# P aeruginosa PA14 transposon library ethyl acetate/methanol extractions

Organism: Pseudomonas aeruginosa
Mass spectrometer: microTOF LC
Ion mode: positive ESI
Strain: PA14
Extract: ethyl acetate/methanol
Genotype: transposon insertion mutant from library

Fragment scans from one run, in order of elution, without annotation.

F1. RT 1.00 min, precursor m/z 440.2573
strong (>30%): 244.1300
medium (5-30%): 70.0661 140.0691 147.0779 160.0301 167.0890 169.1336 185.1711 197.1254 202.1325 207.1199 211.0646 213.1533 215.1400 230.1168 232.1518 245.1353 288.1084 310.1528 329.0205 343.2061 364.3521

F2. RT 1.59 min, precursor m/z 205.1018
strong (>30%): 117.0576 118.0675 143.0750 144.0815 146.0622 170.0618
medium (5-30%): 91.0534 92.0580 115.0545 116.0593 119.0714 128.0502 130.0652 132.0869 141.0547 142.0695 145.0681 147.0659 158.0847 159.0920 160.0777 188.0726

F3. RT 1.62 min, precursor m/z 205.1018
strong (>30%): 118.0671 142.0672 143.0718 144.0809 146.0610
medium (5-30%): 91.0576 92.0517 105.0722 115.0567 116.0592 117.0609 119.0696 130.0637 132.0846 145.0807 147.0589 157.0720 159.0926 170.0624 171.0620 174.9906 188.0711

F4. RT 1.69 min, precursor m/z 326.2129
strong (>30%): 213.1219
medium (5-30%): 70.0675 86.0973 96.0695 98.0632 109.9973 116.0737 117.0801 120.0394 172.0521 183.0580 183.1490 185.0469 207.1111 212.1491 214.1311 215.1397 223.1598 229.1603 236.0524 294.1548
weak (<5%): 245.0980

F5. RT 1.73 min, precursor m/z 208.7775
strong (>30%): 168.0684 183.0924 196.0660
medium (5-30%): 92.0456 94.0499 110.0733 111.0762 143.0568 156.0756 166.0522 167.0520 181.0794 182.0864 184.0837 192.0659
weak (<5%): 93.0512 141.0588 161.1121 162.1007 163.1085 187.0377 195.0633

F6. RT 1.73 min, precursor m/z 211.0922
strong (>30%): 168.0685 183.0919 196.0664 211.0883
medium (5-30%): 110.0725 169.0741 181.0764 182.0840 184.0994
weak (<5%): 193.0760 197.0651

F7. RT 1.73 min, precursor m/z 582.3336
strong (>30%): 129.1025 215.1384 240.1296 343.2339 351.1599 368.1931 582.3297
medium (5-30%): 116.0721 130.1007 167.0805 181.1399 195.0807 212.0988 216.1384 217.1481 268.1376 288.1249 333.1604 334.1645 352.1788 465.2410 466.2565

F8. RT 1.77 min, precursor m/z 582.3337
strong (>30%): 129.1031 167.0806 215.1388 240.1308 582.3253
medium (5-30%): 84.0808 169.1252 195.1080 216.1480 244.1678 255.1480 286.1748 300.0768 312.0638 351.1626 368.1844 387.1201 399.1385 437.2784 441.1959 465.2527 478.1964

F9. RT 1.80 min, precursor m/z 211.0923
strong (>30%): 168.0692 183.0922 196.0644
medium (5-30%): 110.0707 167.0578 169.0731 182.0861 197.0671
weak (<5%): 184.0949

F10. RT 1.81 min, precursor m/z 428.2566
strong (>30%): 244.1307
medium (5-30%): 130.0556 147.0753 157.1325 227.1086 233.0596 245.1397 262.9234
weak (<5%): 86.0972 126.9847 156.0713 171.1142 172.9979 206.1115 228.0998 237.1011 271.0992 293.1495 362.6620 410.7712

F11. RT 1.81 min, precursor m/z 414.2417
strong (>30%): 147.0769 213.1245 244.1321
medium (5-30%): 70.0662 87.0877 110.0707 130.0539 143.1192 155.0775 171.1501 175.0748 188.0676 200.1613 214.1277 221.0412 227.1034 229.1600 245.1400 246.1266 248.0704 284.1615 303.1204

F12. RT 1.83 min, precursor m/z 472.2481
strong (>30%): 180.1147 181.0990 183.1124 199.1085 208.1093 209.0942 227.1042 229.1196 355.1603 454.2248
medium (5-30%): 70.0672 83.0627 84.0451 184.1114 198.1252 255.1374 310.1408 338.1344 344.1850 346.1756 356.1613 455.2235

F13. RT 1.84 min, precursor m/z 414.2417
strong (>30%): 147.0794 213.1239 244.1308
medium (5-30%): 70.0668 86.0953 130.0521 143.1199 227.1053 228.1137 245.1324
weak (<5%): 212.0839 378.1301

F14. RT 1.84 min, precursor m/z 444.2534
strong (>30%): 147.0771 173.1294 197.1283 230.1148 244.1325
medium (5-30%): 70.0695 127.0924 130.0532 166.0603 169.1360 170.1426 196.0346 213.1020 214.0936 226.1211 227.1029 231.1077 245.1243 247.1777 253.1286 261.1209 339.0848

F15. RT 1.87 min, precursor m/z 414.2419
strong (>30%): 147.0792 244.1299
medium (5-30%): 70.0666 84.0460 86.0966 130.0529 143.1184 213.1245 214.1316 227.1035 245.1317
weak (<5%): 169.1384 228.1056

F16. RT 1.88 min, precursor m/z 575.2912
strong (>30%): 217.1361 226.1172 245.1340 331.1668 428.2142
medium (5-30%): 126.0672 167.1218 201.1458 219.1410 227.1074 230.1107 244.1344 252.1533 260.0893 304.2428 306.1402 313.1344 314.1315 332.1731 363.0997 410.2037 429.1996

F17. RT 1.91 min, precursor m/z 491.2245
strong (>30%): 182.0459 217.1364 229.1554
medium (5-30%): 126.0552 147.0808 157.0539 170.0598 171.0783 176.0436 183.0464 183.1521 199.0807 200.1023 217.0651 230.1641 244.1306 245.1277 246.0441 263.0689 341.1840 427.2224 488.2780

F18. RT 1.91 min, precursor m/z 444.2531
strong (>30%): 147.0790 244.1299
medium (5-30%): 70.0655 86.0932 130.0496 138.0920 142.0903 173.1301 174.1357 185.1734 213.0853 217.1210 227.1033 230.1166 231.0957 245.1318 263.1067 286.8868 314.1268 314.2180 315.1618 414.2802

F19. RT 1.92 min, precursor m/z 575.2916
strong (>30%): 217.1338 226.1178 245.1281 331.1609 428.2170
medium (5-30%): 120.0852 127.0495 195.1168 198.1234 203.1031 216.0958 218.1353 227.1120 234.1132 244.1320 251.1219 268.0855 274.0989 293.1540 313.1549 342.1868 429.2147

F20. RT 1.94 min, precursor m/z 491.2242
strong (>30%): 171.0787 182.0474 217.1329 229.1550 244.1297 341.1838
medium (5-30%): 86.0974 147.0813 154.0459 161.0719 183.0582 183.1464 213.1253 221.0607 230.1599 245.1244 246.0475 247.1292 263.0720 265.0677 342.1817 427.2107

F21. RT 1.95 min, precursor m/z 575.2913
strong (>30%): 120.0798 217.1341 218.1391 226.1169 245.1254 331.1625 428.2176
medium (5-30%): 106.0494 129.1006 206.0479 211.1016 216.1004 230.1167 234.1089 241.0834 244.1203 272.3081 301.1600 323.1661 332.1680 361.1471 453.6808

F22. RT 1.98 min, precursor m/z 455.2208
strong (>30%): 215.1431
medium (5-30%): 170.1349 195.0782 209.0877 211.1488 216.1410 225.1165 230.1192 241.1104 246.1174 247.1131 247.9106 259.0655 280.1261 292.1293 305.1110 318.0605 322.7039 325.1129 326.0791 354.1560 360.2032

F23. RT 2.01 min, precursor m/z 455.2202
strong (>30%): 215.1402
medium (5-30%): 84.0473 167.0809 169.1341 195.0778 213.0869 216.1451 245.1177
weak (<5%): 86.0992

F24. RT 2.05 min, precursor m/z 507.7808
strong (>30%): 217.1206 314.1744 473.2310
medium (5-30%): 166.0556 169.1446 180.1122 181.0980 191.0833 213.1160 235.1184 237.1166 266.1251 267.1369 300.1543 318.1580 328.6968 345.1666 346.1638 363.1820 474.2085 475.2205 491.2427

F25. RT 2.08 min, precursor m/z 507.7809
strong (>30%): 217.1194 266.1300 314.1720 345.1663 346.1537 363.1841
medium (5-30%): 101.0684 110.0708 155.0947 191.0905 208.1175 209.0919 218.1212 232.1297 235.1166 237.1188 245.1293 263.1412 296.1592 473.2286 474.2167 491.2261

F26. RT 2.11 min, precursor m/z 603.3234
strong (>30%): 244.1315
medium (5-30%): 136.0770 147.0787 169.1365 197.1301 227.1045 245.1341 407.1917
weak (<5%): 233.1308 261.1262 360.1923

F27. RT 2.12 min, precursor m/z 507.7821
strong (>30%): 217.1204 266.1242 314.1754
medium (5-30%): 70.0641 110.0719 155.0922 181.0946 208.1095 235.1190 237.1201 246.1227 249.0996 296.1625 315.1736 328.1795 345.1714 346.1544 363.1804 364.1815 473.2294 474.2117 491.2362

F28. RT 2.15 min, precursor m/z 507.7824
strong (>30%): 217.1192 314.1723 363.1794
medium (5-30%): 110.0728 155.0930 181.0977 191.0848 199.1077 208.1092 218.1222 235.1194 237.1195 249.0989 266.1245 328.1806 345.1679 346.1560 446.2131 473.2247 474.2153 475.2109 491.2335

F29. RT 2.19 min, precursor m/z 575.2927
strong (>30%): 217.1349 226.1213 245.1321 331.1602 428.2130
medium (5-30%): 115.0888 120.0807 136.0773 181.0925 197.1345 213.1580 216.0948 219.1130 227.1150 231.0969 232.1034 234.1115 244.1251 313.1461 344.1280 365.1801 429.2153

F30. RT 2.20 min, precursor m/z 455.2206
strong (>30%): 181.0984 183.1142 209.0926 229.1217
medium (5-30%): 102.0548 118.0894 156.0797 182.1004 184.1206 185.1600 198.1291 210.2691 211.1460 215.1430 227.1005 239.1773 245.1326 247.1331 270.1249 277.0995 290.6784 353.6644

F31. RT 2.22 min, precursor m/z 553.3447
strong (>30%): 244.1319
medium (5-30%): 147.0779 183.1505 211.1459 245.1336

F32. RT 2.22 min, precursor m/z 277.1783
strong (>30%): 70.0646 84.0463 147.0778 169.1337 183.1501 211.1455 244.1283
medium (5-30%): 72.0806 86.0964 98.0602 101.0701 115.0887 130.0519 137.0753 151.1267 184.1571 194.1412 197.1212 198.1201 212.1474 227.0980 264.2023

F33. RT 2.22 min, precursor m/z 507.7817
strong (>30%): 188.0778 191.0805 201.1152 217.1213 233.0970 266.1263 314.1706 363.1777 474.2024 491.2304
medium (5-30%): 104.0520 110.0710 141.0968 155.0853 208.1125 218.1259 223.1124 328.1705 345.1621 346.1720 364.1884 446.2159

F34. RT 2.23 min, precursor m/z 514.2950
strong (>30%): 155.0839 243.1352 284.1255 415.2192
medium (5-30%): 159.0817 169.1350 187.0712 197.1297 198.1276 244.1369 254.1478 256.1303 261.1470 285.1308 300.1575 302.1441 318.1626 355.2043 369.2212 383.1935 397.2232 416.2291

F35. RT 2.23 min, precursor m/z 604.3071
strong (>30%): 136.0757 169.1355 197.1318 227.1054 233.1310 261.1235 326.1751 360.1887 441.2410 489.2323
medium (5-30%): 198.1363 228.1092 234.1312 244.1338 245.1147 262.1224 327.1725 342.1827 361.2007 461.2419 490.2361 604.2990

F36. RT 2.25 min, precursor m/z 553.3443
strong (>30%): 244.1306
medium (5-30%): 147.0780 183.1493 211.1454 227.1031 245.1330

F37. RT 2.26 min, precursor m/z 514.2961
strong (>30%): 155.0815 197.1313 243.1326 284.1262 415.2198
medium (5-30%): 86.0974 127.0869 159.0791 169.1349 187.0737 229.1536 244.1369 256.1311 285.1281 302.1380 318.1732 355.1920 369.2124 383.1941 397.2134 401.2107 416.2202

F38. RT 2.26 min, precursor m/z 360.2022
strong (>30%): 229.1570
medium (5-30%): 70.0648 104.0538 181.1025 183.1485 217.1307 218.1332 230.1591
weak (<5%): 202.1045 247.1117

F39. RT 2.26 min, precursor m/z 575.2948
strong (>30%): 217.1363 245.1304 331.1615 428.2159
medium (5-30%): 98.0602 120.0831 198.1232 216.1021 218.1387 226.1219 227.1164 229.1535 234.1082 246.1317 313.1561 314.1380 323.1717 332.1664 342.1744 429.2191 470.2309 575.2894

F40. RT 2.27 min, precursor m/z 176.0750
strong (>30%): 130.0655 159.0693
medium (5-30%): 120.0474 131.0733 138.0622 158.0607 160.0777
weak (<5%): 103.0516 117.0388 140.0540 174.0861

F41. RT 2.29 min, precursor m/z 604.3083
strong (>30%): 136.0761 169.1352 197.1302 227.1051 233.1291 261.1247 326.1734 360.1935 489.2341
medium (5-30%): 116.0719 170.1364 201.1240 228.1106 229.1225 244.1279 245.1141 262.1261 327.1752 361.1964 441.2355 461.2365 490.2392

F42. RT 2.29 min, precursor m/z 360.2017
strong (>30%): 229.1574
medium (5-30%): 70.0640 104.0543 230.1573
weak (<5%): 263.1366

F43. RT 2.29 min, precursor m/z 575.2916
strong (>30%): 217.1328 226.1176 245.1297 331.1613 428.2160
medium (5-30%): 110.0709 120.0818 175.0952 195.1125 198.1230 216.0977 218.1390 227.1160 229.1542 230.1042 234.1089 314.1381 323.1771 341.1805 342.1805 429.2190 575.2866

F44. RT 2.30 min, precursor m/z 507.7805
strong (>30%): 217.1192 237.1181 246.1170 266.1235 314.1662
medium (5-30%): 110.0739 187.0727 191.0788 213.1164 218.1176 235.1199 249.0927 317.1626 327.1409 338.1938 345.1740 346.1566 363.1722 456.1956 473.2196 474.2195 491.2385

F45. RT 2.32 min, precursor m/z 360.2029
strong (>30%): 229.1570
medium (5-30%): 70.0656 104.0548 183.1504 201.1096 230.1581

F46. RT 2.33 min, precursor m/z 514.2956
strong (>30%): 155.0783 229.1547 243.1333 284.1205 415.2115
medium (5-30%): 159.0770 167.1052 169.1343 186.0841 199.0885 211.1032 215.1383 217.1248 230.1527 234.1270 281.0970 285.1262 300.1538 355.1830 410.2421 412.1291 416.2207

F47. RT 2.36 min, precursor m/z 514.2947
strong (>30%): 229.1564
medium (5-30%): 70.0663 159.0777 187.0750 230.1603 284.1302
weak (<5%): 155.0818 215.1421

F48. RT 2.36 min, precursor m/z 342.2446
strong (>30%): 229.1557
medium (5-30%): 70.0674 86.0973 183.1500 199.0899 211.1385 230.1587
weak (<5%): 98.0665 161.0880 169.1052 195.1079 219.0938 277.1253

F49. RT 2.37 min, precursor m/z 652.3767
strong (>30%): 314.1707
medium (5-30%): 207.0951 208.1151 211.1370 217.1214 227.1119 229.1465 244.1319 245.1024 259.1341 276.1711 312.1538 315.1734 321.1917 322.1747 323.1880 339.2008 341.1508 408.2309 414.1765 634.3445 636.3586

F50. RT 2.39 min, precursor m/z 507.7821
strong (>30%): 70.0686 191.0864 217.1203 266.1288 314.1718 345.1708 363.1769 474.2130
medium (5-30%): 110.0745 166.0638 173.0887 181.0951 195.1110 209.0988 213.1215 218.1192 227.1148 246.1247 315.1747 328.1715 364.1802 473.2242

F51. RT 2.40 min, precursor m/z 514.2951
strong (>30%): 229.1553
medium (5-30%): 70.0657 86.1008 109.0235 129.0704 132.1026 137.0230 159.0748 183.0839 187.0757 197.1277 204.0853 226.1240 230.1576 243.1384 245.1233 254.1714 275.1235 284.1181 319.1863 383.1671 415.2193

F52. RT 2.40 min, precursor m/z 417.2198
strong (>30%): 155.0832
medium (5-30%): 70.0641 103.0515 116.0714 120.0810 127.0881 128.0889 134.0770 156.0861 157.0844 217.1299 233.0960 244.1709 245.1266 275.1446 283.1528 300.1761 302.1514 307.1402 308.0345 323.1615 391.2394

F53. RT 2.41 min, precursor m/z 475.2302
strong (>30%): 229.1549
medium (5-30%): 70.0678 153.0664 171.0774 181.0639 183.1459 219.0800 230.1606
weak (<5%): 86.0952

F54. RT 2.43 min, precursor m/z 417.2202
strong (>30%): 120.0831 127.0886 155.0817
medium (5-30%): 70.0685 116.0713 156.0829 191.0778 217.1331 244.1627 255.1171 263.1406 274.1555 289.0120 302.1451
weak (<5%): 179.0782 181.8783 211.1475 256.1430 265.0258 270.1137 307.1510 340.1303

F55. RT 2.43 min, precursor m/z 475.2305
strong (>30%): 229.1560
medium (5-30%): 171.0768 217.1355 219.0810 220.0836 230.1579
weak (<5%): 70.0653 159.0631

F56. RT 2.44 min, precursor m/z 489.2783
strong (>30%): 136.0770 183.1504 211.1444 233.1297 261.1240 263.1407 279.1343
medium (5-30%): 70.0672 86.0936 98.0600 116.0725 184.1502 212.1454 217.1366 234.1308 244.1224 245.1284 262.1249 280.1377 374.2103 376.1882 377.1888

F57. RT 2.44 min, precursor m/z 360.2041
strong (>30%): 229.1558
medium (5-30%): 70.0657 84.0806 86.0972 104.0540 120.0853 136.0770 141.1053 155.1173 157.0922 183.1115 184.0596 187.1073 211.1400 215.1362 217.1378 218.1416 230.1597 245.1078 253.3183 263.1435 275.0809

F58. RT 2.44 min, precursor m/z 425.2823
strong (>30%): 169.1359 183.1505 211.1465 215.1412
medium (5-30%): 116.0721 170.1375 184.1593 197.1263 198.1347 229.1611 289.0198 310.2103
weak (<5%): 98.0589 127.0566

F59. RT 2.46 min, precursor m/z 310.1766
strong (>30%): 70.0650 84.0830 120.0822 130.0880 147.1137 217.1359 226.1567 244.1680 300.1709
medium (5-30%): 101.1066 104.0558 129.1008 153.1020 181.1001 209.1279 210.1391 218.1322 227.1372 245.1607 301.1704
weak (<5%): 219.1341 234.0684

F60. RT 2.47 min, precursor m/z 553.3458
strong (>30%): 212.1044 229.1561
medium (5-30%): 70.0663 167.0825 183.1504 184.1096 195.0779 211.1455 213.1089 230.1595 239.1426 267.1366 308.1625 309.1483 325.1883 326.1785 343.1981 440.2496
weak (<5%): 244.1325

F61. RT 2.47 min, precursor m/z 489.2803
strong (>30%): 183.1497 211.1445 233.1297 261.1246 263.1374 279.1337
medium (5-30%): 70.0651 86.0991 116.0725 136.0771 184.1521 212.1493 217.1310 229.1576 234.1298 245.1317 262.1247 280.1441 374.2045 376.1846
weak (<5%): 197.1312 264.1395

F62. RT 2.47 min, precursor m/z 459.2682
strong (>30%): 263.1418 360.1916
medium (5-30%): 70.0657 126.0555 169.1342 197.1278 264.1483 361.1990
weak (<5%): 229.1548

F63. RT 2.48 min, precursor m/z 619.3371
strong (>30%): 244.1659 376.1689
medium (5-30%): 104.0525 120.0811 147.1125 212.1066 217.1357 226.1440 245.1554 246.1867 306.1799 358.1482 377.1424 378.6509 391.2324 473.2098 488.2905 489.2878 490.2719 518.8903 601.3035 619.3346
